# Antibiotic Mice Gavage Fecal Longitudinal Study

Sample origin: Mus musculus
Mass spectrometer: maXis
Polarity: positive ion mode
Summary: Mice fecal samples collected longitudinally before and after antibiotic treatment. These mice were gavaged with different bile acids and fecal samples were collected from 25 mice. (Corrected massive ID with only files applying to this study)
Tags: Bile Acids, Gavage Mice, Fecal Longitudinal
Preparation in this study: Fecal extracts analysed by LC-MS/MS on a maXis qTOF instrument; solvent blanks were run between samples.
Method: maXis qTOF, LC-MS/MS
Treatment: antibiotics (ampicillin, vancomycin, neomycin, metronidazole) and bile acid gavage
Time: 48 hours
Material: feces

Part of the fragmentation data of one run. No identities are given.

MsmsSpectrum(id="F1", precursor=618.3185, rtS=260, peaks=[(558.0184, 26), (540.0038, 100), (477.9936, 39), (475.9948, 14), (457.9938, 7), (455.9860, 11), (415.9711, 15), (413.9755, 17), (393.9785, 14), (356.1805, 7), (353.9564, 12), (328.1837, 30), (311.1578, 11), (284.1600, 13), (265.1540, 26), (263.1384, 26), (262.1133, 7), (261.1539, 7), (249.1209, 10), (235.1075, 20), (231.0631, 9), (227.1431, 7), (215.1000, 21), (207.0636, 8), (191.1040, 8), (184.0752, 16), (183.1484, 10), (178.0562, 15), (177.0534, 79), (174.0532, 8), (151.0739, 10), (146.0596, 8), (137.0625, 7), (126.0214, 9), (120.0825, 27), (116.0732, 13)])

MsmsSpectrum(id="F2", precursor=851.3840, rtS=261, peaks=[(462.2701, 3), (442.2012, 16), (441.2007, 57), (412.1997, 6), (411.1899, 45), (292.1337, 3), (291.1355, 9), (266.1553, 15), (265.1542, 100), (261.1217, 6), (236.1463, 10), (235.1448, 35), (235.0995, 3), (178.0589, 17), (177.0536, 97), (174.0530, 4), (147.0423, 13), (145.0266, 5)])

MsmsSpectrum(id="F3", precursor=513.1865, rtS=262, peaks=[(478.2559, 5), (462.2643, 32), (373.1549, 8), (368.1890, 6), (337.2496, 21), (319.2448, 7), (277.1868, 5), (265.1555, 6), (255.1734, 5), (241.1928, 6), (239.1768, 5), (227.1431, 13), (225.1634, 9), (213.1281, 5), (211.1440, 4), (209.1305, 19), (208.0618, 12), (199.1510, 7), (197.1291, 7), (191.1378, 5), (185.1322, 6), (183.1139, 9), (178.0617, 10), (177.1274, 7), (177.0536, 100), (175.1102, 4), (159.1206, 6), (157.0982, 9), (149.0571, 9), (147.1166, 8), (145.0301, 31), (126.0230, 22), (119.0480, 5), (111.0270, 7), (108.0564, 5), (106.0394, 4)])

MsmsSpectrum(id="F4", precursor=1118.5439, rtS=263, peaks=[(1116.4469, 6), (1064.1403, 6), (1039.3293, 7), (925.6214, 6), (900.4706, 5), (689.1548, 8), (580.2064, 5), (481.2325, 5), (460.2588, 5), (443.2108, 6), (442.2108, 38), (441.2005, 100), (441.1503, 8), (392.1476, 9), (352.0938, 9), (336.1082, 20), (322.2066, 6), (316.0905, 12), (308.7748, 6), (266.1575, 7), (265.1635, 13), (208.0652, 7), (207.0645, 12), (192.0630, 8), (190.0505, 8), (178.0624, 6), (177.0552, 21), (155.1030, 7), (146.0587, 8), (143.1011, 8), (127.0399, 6), (112.0537, 8), (109.0294, 6)])

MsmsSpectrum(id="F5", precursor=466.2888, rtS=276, peaks=[(466.2888, 100), (464.2917, 8), (424.3226, 7), (423.3161, 6), (422.2941, 9), (421.2826, 16), (420.2843, 26), (355.1924, 6), (339.2574, 7), (296.2307, 7), (293.1890, 14), (279.1735, 6), (269.1826, 6), (245.1405, 10), (245.1231, 9), (244.1644, 17), (228.1436, 7), (226.1245, 7), (215.1796, 7), (208.0642, 6), (191.1469, 7), (185.1308, 9), (177.0923, 15), (177.0558, 21), (175.1230, 7), (157.1326, 29), (157.0795, 7), (156.0753, 23), (152.0563, 6), (149.0973, 6), (149.0631, 10), (147.1138, 11), (139.1096, 6), (136.0791, 9), (124.1223, 7), (110.0700, 20)])

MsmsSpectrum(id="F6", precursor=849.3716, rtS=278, peaks=[(692.3613, 4), (673.3214, 6), (617.2448, 5), (616.2338, 8), (615.4713, 5), (615.2324, 22), (588.2471, 4), (587.2314, 7), (586.2259, 12), (586.1863, 7), (585.2289, 29), (584.2111, 4), (557.2211, 13), (465.1594, 8), (446.2656, 5), (441.1914, 9), (440.1855, 9), (439.1837, 83), (437.1627, 5), (422.1649, 6), (412.1921, 7), (411.1911, 22), (341.1069, 10), (334.1441, 4), (324.0908, 13), (323.0892, 30), (315.1309, 8), (308.2233, 4), (265.1507, 6), (248.1262, 6), (235.1440, 7), (218.1196, 4), (207.0654, 17), (178.0571, 8), (177.0550, 100), (147.0434, 32)])

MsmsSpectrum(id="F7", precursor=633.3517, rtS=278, peaks=[(460.2340, 5), (435.2621, 5), (421.2904, 6), (414.2994, 8), (406.1953, 11), (405.2025, 34), (387.1926, 8), (377.2071, 38), (368.1288, 5), (360.1985, 6), (344.1992, 5), (344.1732, 5), (290.0869, 5), (273.1625, 5), (265.1262, 10), (264.1242, 100), (264.0743, 5), (263.1365, 6), (229.1567, 11), (220.0906, 5), (207.1009, 5), (207.0609, 5), (200.1389, 6), (199.1129, 5), (192.1102, 5), (180.1001, 5), (177.0499, 12), (165.0945, 11), (162.0569, 5), (148.0575, 5), (147.0495, 5), (139.1074, 5), (130.0521, 5), (122.1069, 6), (116.0719, 10), (79.0554, 5)])

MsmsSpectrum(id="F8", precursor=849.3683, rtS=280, peaks=[(849.3571, 10), (617.2263, 8), (616.2385, 13), (615.2360, 22), (586.2325, 13), (585.2245, 35), (557.2209, 8), (480.2630, 5), (465.1672, 7), (440.1899, 22), (439.1864, 83), (437.1697, 7), (432.2209, 8), (414.2813, 8), (413.2773, 24), (413.2198, 5), (412.1998, 21), (411.1857, 19), (390.2016, 6), (352.0863, 9), (326.2300, 18), (323.0862, 22), (308.2209, 11), (282.1767, 9), (274.1257, 6), (270.0971, 6), (245.1824, 10), (213.1446, 8), (207.0657, 18), (204.1010, 6), (178.0605, 9), (177.0551, 100), (148.0485, 7), (147.0442, 10), (120.0782, 12), (116.0746, 7)])

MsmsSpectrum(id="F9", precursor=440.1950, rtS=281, peaks=[(422.1590, 3), (323.0856, 4), (265.1539, 11), (248.1287, 6), (178.0559, 13), (177.0543, 100), (145.0282, 25)])

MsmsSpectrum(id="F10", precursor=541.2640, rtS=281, peaks=[(505.2431, 17), (428.1923, 5), (380.1895, 6), (361.2384, 5), (324.1663, 6), (317.2082, 5), (268.1188, 7), (267.1092, 20), (263.1378, 8), (261.1287, 9), (260.1402, 8), (251.1744, 7), (239.1145, 25), (234.1329, 9), (233.1290, 100), (232.1400, 8), (231.0914, 7), (207.0652, 8), (205.1333, 15), (204.1048, 9), (196.0606, 14), (181.0881, 5), (178.0545, 7), (177.0548, 6), (166.0472, 20), (165.0660, 8), (162.0574, 7), (151.1171, 6), (147.0458, 6), (138.0850, 5), (126.0751, 5), (123.1145, 5), (120.0777, 24), (116.0742, 16), (114.0565, 8), (109.1012, 5)])

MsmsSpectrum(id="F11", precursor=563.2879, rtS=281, peaks=[(561.3271, 10), (467.1904, 7), (466.1964, 20), (400.2258, 9), (388.3039, 14), (339.2644, 8), (320.1265, 10), (319.1127, 10), (311.1692, 13), (302.1667, 9), (301.1460, 8), (273.1655, 11), (269.1501, 8), (263.1367, 16), (253.1516, 16), (231.1458, 8), (229.1500, 8), (226.1642, 16), (226.1374, 8), (225.1597, 53), (225.1219, 8), (209.1265, 14), (204.1938, 8), (201.0567, 9), (192.1060, 13), (184.0759, 9), (181.1319, 12), (178.0571, 37), (177.0538, 100), (167.0721, 14), (163.0748, 10), (145.0286, 44), (133.0545, 12), (120.0845, 12), (119.0486, 11), (116.0699, 21)])

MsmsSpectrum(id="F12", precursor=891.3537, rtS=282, peaks=[(843.3403, 5), (609.1888, 10), (591.1834, 7), (580.1934, 7), (579.1920, 22), (463.2762, 7), (439.1862, 11), (434.2604, 6), (433.1507, 8), (417.1544, 7), (415.1364, 20), (413.1181, 7), (403.1318, 8), (401.1582, 6), (397.1276, 6), (387.1402, 20), (383.1385, 13), (382.1400, 5), (381.1264, 13), (373.1328, 5), (337.1151, 6), (292.1340, 21), (291.1354, 52), (279.0830, 6), (263.0990, 7), (235.0933, 6), (215.1384, 5), (209.0877, 5), (207.0635, 23), (181.0484, 13), (178.0556, 16), (177.0544, 100), (175.1138, 5), (163.0428, 6), (155.0689, 7), (145.0501, 8)])

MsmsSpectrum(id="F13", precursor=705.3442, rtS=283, peaks=[(480.2752, 12), (462.2716, 17), (432.1745, 5), (428.2120, 7), (400.2735, 5), (382.1974, 8), (370.0827, 7), (360.1518, 6), (358.1720, 6), (337.2538, 6), (318.1053, 5), (299.1304, 6), (292.1599, 8), (247.1824, 5), (228.0948, 5), (225.0835, 8), (216.1433, 5), (216.1053, 5), (215.1427, 10), (209.0630, 7), (208.0574, 100), (197.0855, 6), (190.0485, 44), (178.0541, 7), (177.0538, 18), (174.0501, 6), (168.0734, 6), (162.0531, 16), (152.0752, 5), (149.1308, 6), (146.0641, 18), (136.0794, 6), (134.1048, 6), (126.0228, 19), (117.0745, 6), (116.0516, 5)])

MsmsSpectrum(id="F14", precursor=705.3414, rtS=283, peaks=[(553.2827, 4), (509.2964, 5), (492.1301, 5), (481.2699, 8), (480.2720, 9), (442.2295, 6), (375.1426, 6), (374.2376, 4), (337.2513, 5), (331.0770, 6), (277.1059, 4), (263.1310, 6), (249.1570, 4), (241.1677, 4), (233.0820, 5), (223.1480, 4), (211.1497, 5), (209.0629, 10), (208.0593, 100), (207.0656, 7), (203.1468, 4), (191.0543, 7), (190.0521, 33), (190.0180, 6), (184.0756, 4), (181.0400, 4), (179.0525, 6), (177.0556, 7), (162.0555, 20), (146.0630, 11), (131.0506, 5), (126.0189, 5), (120.0822, 5), (116.0774, 5), (110.0739, 5), (84.0792, 6)])

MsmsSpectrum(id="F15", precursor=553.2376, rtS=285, peaks=[(551.3042, 5), (533.2726, 7), (497.2852, 5), (436.2560, 5), (374.0179, 6), (363.1501, 7), (353.2087, 6), (341.0944, 7), (339.1881, 6), (338.1681, 5), (329.0988, 12), (323.0782, 5), (321.1270, 6), (301.0998, 14), (291.1327, 9), (272.1746, 14), (266.1574, 7), (264.1612, 5), (249.0769, 8), (248.1212, 6), (247.0929, 6), (227.1725, 5), (227.1039, 11), (205.1210, 10), (201.0556, 6), (193.1594, 7), (193.0807, 6), (191.1078, 13), (178.0609, 7), (177.0545, 100), (169.1287, 6), (151.0758, 20), (144.0850, 5), (142.0933, 6), (120.0835, 9), (115.0796, 6)])

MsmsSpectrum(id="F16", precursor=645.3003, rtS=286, peaks=[(499.2724, 19), (498.2571, 79), (481.2564, 14), (480.2498, 33), (469.2529, 17), (468.2504, 53), (468.2039, 10), (451.2146, 12), (450.2309, 11), (395.2916, 7), (384.2114, 9), (356.2146, 16), (322.2092, 25), (318.1777, 12), (307.1126, 8), (305.1826, 9), (304.1826, 8), (264.1420, 8), (263.1381, 12), (248.1361, 8), (234.1105, 60), (221.1508, 8), (205.1070, 12), (204.1009, 35), (192.0752, 11), (191.0698, 24), (184.0671, 9), (181.0470, 30), (178.0573, 9), (177.0542, 100), (167.0706, 15), (165.0909, 8), (147.0459, 20), (145.0267, 13), (123.1207, 9), (120.0783, 9)])

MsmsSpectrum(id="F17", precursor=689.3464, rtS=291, peaks=[(498.2863, 6), (481.2774, 7), (480.2738, 27), (464.2597, 6), (462.2660, 30), (448.2392, 8), (365.1933, 6), (348.1345, 6), (337.2474, 11), (319.2357, 7), (312.1454, 6), (283.0598, 8), (271.1668, 11), (263.1326, 8), (241.1550, 6), (231.1097, 6), (225.1318, 7), (223.1438, 6), (196.1064, 6), (193.0550, 6), (192.0662, 100), (188.1138, 6), (186.0934, 7), (184.0721, 12), (175.1513, 7), (175.0388, 6), (174.0539, 43), (174.0251, 6), (173.1263, 10), (147.1173, 6), (146.0610, 56), (130.0665, 6), (126.0236, 48), (125.9990, 6), (121.0799, 6), (103.0584, 6)])

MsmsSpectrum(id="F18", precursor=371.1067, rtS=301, peaks=[(230.0506, 8), (229.0508, 10), (228.0471, 100), (216.1954, 18), (200.2008, 15), (199.0413, 4), (198.1849, 5), (194.0585, 6), (182.0559, 7), (170.0256, 4), (147.0466, 5), (100.9723, 3)])

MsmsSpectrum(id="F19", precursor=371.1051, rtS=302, peaks=[(229.0516, 18), (228.0477, 100), (216.1972, 6), (216.1543, 4), (214.1905, 4), (201.1996, 5), (200.1977, 12), (200.0528, 3), (199.8550, 3), (194.0609, 7), (183.0626, 7), (182.0593, 22), (175.1494, 3), (166.0640, 3), (135.1121, 4)])

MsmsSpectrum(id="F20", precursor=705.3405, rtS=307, peaks=[(594.2870, 6), (581.2672, 7), (532.2631, 9), (531.2590, 23), (530.2505, 47), (463.2667, 24), (462.2638, 100), (428.2002, 7), (413.2605, 10), (392.1801, 10), (380.1818, 19), (338.2552, 6), (337.2494, 41), (331.0831, 12), (328.1328, 11), (320.2375, 11), (319.2508, 8), (302.1279, 7), (300.1775, 17), (264.1466, 7), (263.1794, 7), (263.1397, 10), (231.1090, 6), (228.0446, 11), (227.1817, 7), (215.1435, 12), (209.1300, 9), (208.0597, 41), (190.0520, 27), (177.0479, 15), (176.0884, 9), (162.0538, 12), (159.0844, 6), (148.0042, 25), (126.0284, 14), (98.0592, 7)])

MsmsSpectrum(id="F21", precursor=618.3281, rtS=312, peaks=[(616.3692, 9), (615.2486, 9), (558.0172, 38), (540.0061, 100), (503.2578, 10), (493.9954, 9), (477.9934, 34), (476.0109, 9), (457.9719, 12), (455.9869, 18), (415.9655, 15), (413.9815, 14), (393.9720, 34), (369.1783, 10), (359.1968, 10), (357.1937, 15), (356.1992, 24), (351.9612, 11), (342.1920, 9), (341.1829, 13), (331.9452, 12), (329.1978, 11), (328.2029, 65), (284.1713, 13), (271.1561, 9), (263.1248, 10), (243.1127, 9), (227.1492, 18), (225.1118, 9), (215.1204, 24), (200.1406, 39), (197.1309, 18), (165.0917, 11), (162.0398, 9), (147.1177, 12), (137.0926, 10)])

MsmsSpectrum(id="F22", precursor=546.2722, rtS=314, peaks=[(468.3178, 6), (467.3205, 42), (466.3182, 100), (408.2480, 9), (407.2415, 15), (306.2147, 13), (305.2113, 66), (287.1809, 4), (285.1325, 6), (278.2172, 4), (277.2135, 10), (259.1813, 7), (245.1152, 4), (219.1412, 5), (216.1184, 3), (213.1174, 4), (177.0909, 6), (177.0565, 5), (170.0997, 4), (163.0771, 10), (161.0634, 4), (149.0566, 7), (147.0740, 3), (147.0412, 5), (146.0924, 4), (145.1040, 5), (144.1006, 10), (137.0574, 4), (135.0782, 4), (128.0728, 4), (124.0514, 4), (123.0453, 26), (120.0789, 7), (116.0721, 4), (111.0452, 5), (85.0304, 16)])

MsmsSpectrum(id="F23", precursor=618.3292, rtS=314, peaks=[(558.0099, 47), (540.0066, 100), (477.9831, 24), (475.9922, 35), (455.9859, 26), (413.9760, 11), (411.9923, 14), (393.9730, 29), (366.1867, 13), (356.1977, 36), (352.9417, 13), (351.9625, 19), (346.2012, 11), (331.9494, 25), (329.9582, 14), (328.2024, 84), (312.1748, 24), (289.9456, 10), (285.1732, 11), (284.1733, 20), (269.9280, 18), (263.1382, 45), (263.0694, 18), (245.1386, 10), (231.9102, 11), (227.1499, 29), (215.1182, 46), (200.1428, 24), (197.1400, 15), (169.1346, 20), (168.0795, 11), (165.0896, 32), (141.0180, 14), (130.0633, 10), (120.0795, 25), (116.0702, 26)])

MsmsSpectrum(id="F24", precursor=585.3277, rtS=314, peaks=[(525.6572, 5), (519.2785, 5), (430.3018, 5), (406.1307, 5), (391.3121, 5), (381.1396, 5), (367.1025, 5), (357.1770, 23), (356.2087, 6), (330.1917, 23), (329.1823, 63), (329.1426, 10), (310.2747, 6), (297.2580, 5), (297.1767, 8), (289.1370, 5), (284.1615, 8), (279.2365, 5), (251.1493, 5), (229.1490, 6), (217.1533, 8), (217.1042, 20), (216.1014, 100), (214.0803, 5), (212.0860, 5), (178.0834, 5), (177.0565, 9), (168.1011, 7), (154.0838, 9), (146.0329, 5), (134.1058, 6), (132.0848, 5), (120.0798, 7), (116.0692, 7), (110.0622, 6), (96.0434, 5)])

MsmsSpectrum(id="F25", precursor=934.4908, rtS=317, peaks=[(820.4392, 8), (819.4279, 22), (705.3712, 7), (704.3680, 21), (676.3723, 6), (672.3527, 13), (644.3575, 7), (558.3099, 9), (557.3016, 19), (532.2893, 7), (531.2725, 19), (529.2940, 20), (515.2954, 7), (513.2683, 10), (497.2347, 6), (485.2751, 9), (484.2476, 10), (467.2755, 8), (462.2708, 11), (417.2172, 10), (416.2188, 55), (410.2405, 9), (400.1866, 6), (389.2349, 6), (386.2090, 7), (380.2953, 18), (379.2881, 27), (361.2838, 24), (269.1444, 21), (264.1436, 8), (263.1380, 100), (207.0508, 7), (192.0642, 9), (177.0597, 7), (175.0368, 6), (148.0595, 7)])

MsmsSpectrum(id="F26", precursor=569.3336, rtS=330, peaks=[(567.3195, 13), (555.3982, 5), (341.1846, 18), (340.1935, 6), (328.2001, 7), (316.1972, 6), (314.1957, 13), (313.1902, 56), (313.1504, 5), (294.2014, 7), (277.1533, 5), (269.1796, 5), (232.0673, 5), (228.1172, 6), (213.1548, 7), (207.2081, 7), (201.1107, 13), (200.1062, 100), (194.0642, 5), (177.1142, 5), (177.0493, 7), (175.0840, 6), (172.1216, 6), (165.1561, 5), (165.1095, 5), (151.1214, 6), (149.0547, 6), (139.0785, 5), (138.0993, 5), (130.0667, 6), (121.0290, 5), (120.0815, 14), (105.0720, 5), (101.0684, 5), (95.0797, 6), (91.0539, 5)])

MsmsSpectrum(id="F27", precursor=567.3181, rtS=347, peaks=[(339.1709, 8), (283.1808, 4), (229.1520, 5), (227.0867, 17), (226.0851, 100), (199.0963, 9), (198.0897, 53), (198.0550, 4), (192.1070, 4), (191.1068, 7), (170.0971, 5), (151.0757, 15), (116.0737, 8)])

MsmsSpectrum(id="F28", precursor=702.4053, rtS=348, peaks=[(599.3173, 5), (559.3500, 5), (474.2535, 13), (447.2667, 7), (430.2562, 5), (394.2162, 6), (392.2483, 4), (391.2412, 6), (386.1572, 4), (363.1747, 5), (334.1765, 26), (333.1806, 100), (315.1696, 8), (287.1786, 7), (283.1790, 6), (281.2230, 5), (279.2358, 12), (275.2054, 8), (246.0979, 5), (231.9391, 5), (229.1501, 9), (227.1064, 5), (225.1266, 5), (215.1372, 7), (215.0859, 5), (202.1260, 4), (185.0459, 5), (184.0938, 5), (165.0562, 7), (158.1271, 5), (151.1112, 5), (135.1168, 6), (134.0443, 6), (128.0716, 7), (116.0676, 7), (86.0976, 5)])

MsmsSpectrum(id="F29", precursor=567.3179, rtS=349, peaks=[(340.1710, 5), (339.1704, 7), (320.1090, 4), (311.1763, 10), (229.1537, 10), (228.0920, 3), (227.0889, 20), (227.0319, 3), (226.0846, 100), (217.0816, 4), (199.0939, 3), (198.0900, 44), (167.0671, 3), (151.0748, 7), (131.0517, 4), (120.0791, 3), (116.0703, 5), (110.0705, 3)])

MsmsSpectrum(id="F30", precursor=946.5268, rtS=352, peaks=[(832.4614, 18), (831.4667, 30), (718.3769, 16), (717.4012, 47), (716.3947, 54), (690.3849, 18), (684.3956, 16), (640.3699, 18), (603.3214, 37), (579.3112, 12), (578.2979, 40), (577.3062, 66), (570.3381, 19), (569.3323, 84), (552.3298, 16), (541.3431, 22), (526.3087, 12), (525.3023, 68), (497.3232, 19), (463.2392, 38), (462.2423, 98), (456.2499, 21), (438.2337, 15), (429.2534, 21), (428.2577, 59), (412.2189, 54), (384.2263, 34), (316.1729, 20), (315.1665, 38), (287.1761, 24), (264.1407, 23), (263.1378, 100), (230.1587, 19), (229.1530, 47), (120.0844, 12), (116.0721, 15)])

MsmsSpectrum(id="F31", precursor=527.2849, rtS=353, peaks=[(409.2348, 13), (399.2574, 12), (398.2475, 15), (357.2475, 14), (353.1393, 8), (351.2458, 11), (334.2440, 17), (333.2437, 84), (333.1645, 7), (306.2499, 6), (305.2455, 32), (270.1491, 12), (239.0823, 8), (233.0839, 6), (229.0468, 8), (221.0825, 7), (202.1689, 6), (201.1375, 7), (199.1129, 7), (189.0484, 8), (179.0340, 7), (175.1125, 10), (173.1283, 9), (165.0900, 10), (161.0880, 9), (161.0563, 14), (152.1466, 7), (151.0698, 9), (148.0486, 18), (147.0447, 47), (137.0623, 19), (135.1190, 16), (124.0463, 18), (123.0453, 100), (109.1048, 8), (94.0741, 8)])

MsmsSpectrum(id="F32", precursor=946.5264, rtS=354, peaks=[(832.4730, 19), (831.4567, 33), (718.3959, 16), (717.4019, 23), (716.4012, 24), (688.4037, 12), (684.3967, 13), (672.3679, 10), (641.3611, 9), (604.3248, 10), (603.3090, 15), (578.2971, 25), (577.2999, 41), (570.3341, 16), (569.3308, 49), (542.3378, 10), (541.3365, 39), (526.3105, 14), (525.3049, 27), (497.3120, 15), (463.2412, 31), (462.2383, 87), (457.2460, 10), (456.2476, 12), (438.2406, 18), (429.2502, 9), (428.2541, 38), (413.2237, 13), (412.2264, 39), (412.1672, 10), (384.2262, 27), (315.1705, 48), (299.1358, 13), (263.1386, 100), (229.1549, 36), (207.0651, 10)])

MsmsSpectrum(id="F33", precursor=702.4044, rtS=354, peaks=[(644.0057, 4), (475.2597, 5), (474.2619, 9), (474.2037, 3), (446.2680, 4), (334.1841, 18), (333.1795, 100), (297.1586, 4), (288.1765, 3), (287.1741, 11), (229.1523, 11), (227.1762, 4), (215.1436, 5), (199.1792, 6), (116.0710, 6)])

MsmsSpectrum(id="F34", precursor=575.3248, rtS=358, peaks=[(400.2493, 5), (399.2457, 22), (347.1799, 9), (320.1844, 5), (319.1843, 22), (300.1781, 8), (299.1750, 25), (273.1729, 3), (272.1826, 17), (271.1796, 100), (230.1600, 4), (229.1541, 15), (213.1659, 4), (206.0974, 12), (177.0531, 3), (172.1174, 16), (165.0893, 3), (159.1057, 3), (158.0967, 11), (147.1139, 4), (141.0205, 3), (124.1123, 4), (116.0727, 5)])

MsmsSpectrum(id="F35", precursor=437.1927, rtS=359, peaks=[(437.1932, 100), (420.2881, 3), (361.0912, 3), (312.1017, 3), (304.0639, 4), (303.1198, 11), (274.1559, 4), (267.2320, 3), (217.1168, 3), (200.1519, 3), (193.1050, 3), (190.0583, 3), (185.1243, 4), (147.0430, 3), (123.0465, 3), (120.0824, 4), (120.0511, 3), (91.0542, 4)])

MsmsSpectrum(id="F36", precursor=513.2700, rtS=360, peaks=[(441.2322, 4), (424.2494, 4), (409.1963, 4), (381.1913, 7), (362.1229, 4), (354.2181, 7), (353.2163, 5), (337.2357, 7), (330.2173, 5), (329.2148, 4), (306.2161, 12), (305.2101, 42), (277.2152, 19), (273.1811, 4), (269.0807, 5), (255.1770, 4), (241.1572, 6), (241.0248, 5), (219.0699, 5), (204.0763, 4), (197.0746, 5), (189.0482, 7), (179.1380, 5), (177.0912, 5), (173.0919, 4), (170.1045, 8), (161.1308, 6), (161.0600, 8), (149.0584, 8), (148.0449, 9), (147.0435, 29), (137.0607, 6), (135.0414, 4), (133.0607, 5), (123.0436, 100), (122.0670, 4)])

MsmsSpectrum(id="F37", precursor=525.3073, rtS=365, peaks=[(522.5960, 3), (297.1567, 15), (270.1725, 4), (269.1648, 25), (269.1091, 4), (185.0773, 14), (184.0754, 100), (107.0855, 4)])

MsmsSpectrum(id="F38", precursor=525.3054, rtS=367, peaks=[(523.5941, 3), (409.2512, 3), (408.2970, 3), (371.2972, 3), (347.1645, 3), (306.2779, 5), (297.1580, 7), (293.2610, 3), (270.1670, 4), (270.1184, 4), (269.1706, 23), (243.1982, 3), (200.1802, 6), (198.9697, 3), (187.1472, 3), (185.0802, 15), (184.0755, 100), (184.0202, 3), (177.1280, 3), (170.1017, 5), (160.0488, 4), (145.1029, 4), (133.0780, 3), (126.0221, 4), (107.0889, 4), (106.0478, 4), (95.0849, 3), (95.0486, 3), (84.0834, 3)])

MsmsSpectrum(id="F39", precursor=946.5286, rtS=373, peaks=[(946.5331, 12), (832.4697, 23), (831.4679, 50), (718.3903, 20), (717.3999, 29), (716.4023, 63), (684.4013, 20), (640.3730, 19), (603.3212, 22), (578.3049, 26), (577.3010, 89), (570.3381, 24), (569.3351, 61), (551.3226, 12), (542.3425, 17), (541.3383, 35), (526.3063, 18), (525.3057, 49), (497.3135, 20), (463.2411, 26), (462.2397, 79), (456.2525, 18), (438.2372, 20), (429.2551, 10), (428.2556, 31), (413.2321, 11), (412.2232, 52), (410.2424, 11), (384.2278, 21), (316.1711, 11), (315.1691, 54), (287.1759, 15), (264.1393, 10), (263.1387, 100), (229.1540, 49), (116.0701, 20)])

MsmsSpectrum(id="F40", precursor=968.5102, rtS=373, peaks=[(968.5146, 100), (966.5173, 2), (925.4870, 2), (924.5412, 4), (924.4779, 3), (872.4609, 2), (859.4713, 2), (854.4578, 3), (853.4304, 4), (685.3639, 2), (674.0747, 2), (656.0855, 2), (596.2959, 2), (583.2581, 4), (576.6722, 2), (521.2717, 2), (510.4244, 3), (458.2360, 2), (400.2745, 2), (313.2699, 4), (313.1981, 2), (250.0842, 2), (219.0846, 3), (213.1216, 3), (204.0901, 3), (187.1114, 2), (177.0539, 2), (168.0621, 4)])
